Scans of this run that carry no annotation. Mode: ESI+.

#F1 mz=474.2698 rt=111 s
	145.0987|4
	149.0951|15
	165.0905|10
	167.1076|8
	191.1051|13
	209.1206|4
	235.1323|11
	251.0906|12
	253.1422|19
	474.2701|100

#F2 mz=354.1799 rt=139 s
	136.0619|19
	148.0615|13
	177.0546|6
	193.0474|14
	204.1271|5
	221.0803|18
	222.1349|100
	223.1384|8
	295.1198|6
	354.1787|5

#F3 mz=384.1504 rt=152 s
	178.0724|100
	179.0733|8
	206.0663|12
	224.0742|2
	252.1086|53
	253.1115|5

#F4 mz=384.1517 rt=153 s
	173.1275|2
	178.0725|100
	179.0754|10
	206.0663|11
	252.1096|49
	253.1098|4

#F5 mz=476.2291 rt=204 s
	86.0965|6
	110.0712|5
	120.0834|5
	129.1015|7
	145.0286|6
	177.0544|12
	221.0813|100
	222.0860|13
	417.1567|5
	474.2714|6

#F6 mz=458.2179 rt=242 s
	124.9988|6
	184.0731|100
	287.0525|32
	309.1117|7
	315.1386|6
	366.1088|5
	369.1310|16
	381.1343|58
	382.1378|19
	399.1465|23

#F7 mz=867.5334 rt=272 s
	183.1508|9
	211.1440|25
	324.2348|7
	356.1940|15
	467.2962|7
	495.2893|8
	580.3804|8
	608.3773|11
	679.4114|15
	867.5287|100

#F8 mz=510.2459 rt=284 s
	137.0593|92
	203.1747|12
	231.1744|19
	249.1850|28
	277.1796|100
	278.1822|30
	351.2166|41
	352.2173|12
	369.2299|29
	370.2323|10

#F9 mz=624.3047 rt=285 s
	475.9938|2
	477.9888|4
	540.0064|10
	558.0178|4
	622.0291|100

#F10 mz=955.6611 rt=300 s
	110.0699|8
	120.0804|100
	121.0825|8
	217.1183|47
	218.1196|7
	354.1773|14
	948.4069|11
	948.6540|10
	948.9167|7
	955.6548|14

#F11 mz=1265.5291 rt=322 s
	120.0810|22
	171.1481|34
	199.1445|21
	217.1184|100
	336.1667|18
	354.1758|22
	467.2627|17
	1216.1807|19
	1243.8634|17
	1265.5237|99

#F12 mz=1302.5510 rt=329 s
	217.1183|65
	279.1705|36
	1274.5299|41
	1274.8689|36
	1283.8724|51
	1284.2065|81
	1284.5415|100
	1284.8716|78
	1285.2068|60
	1285.5336|54

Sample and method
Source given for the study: food metagenome
Acquired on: maXis
Extract: ethanol-water
Material: food
Method: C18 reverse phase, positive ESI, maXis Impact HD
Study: GFOP - Food - Plate1-26;28
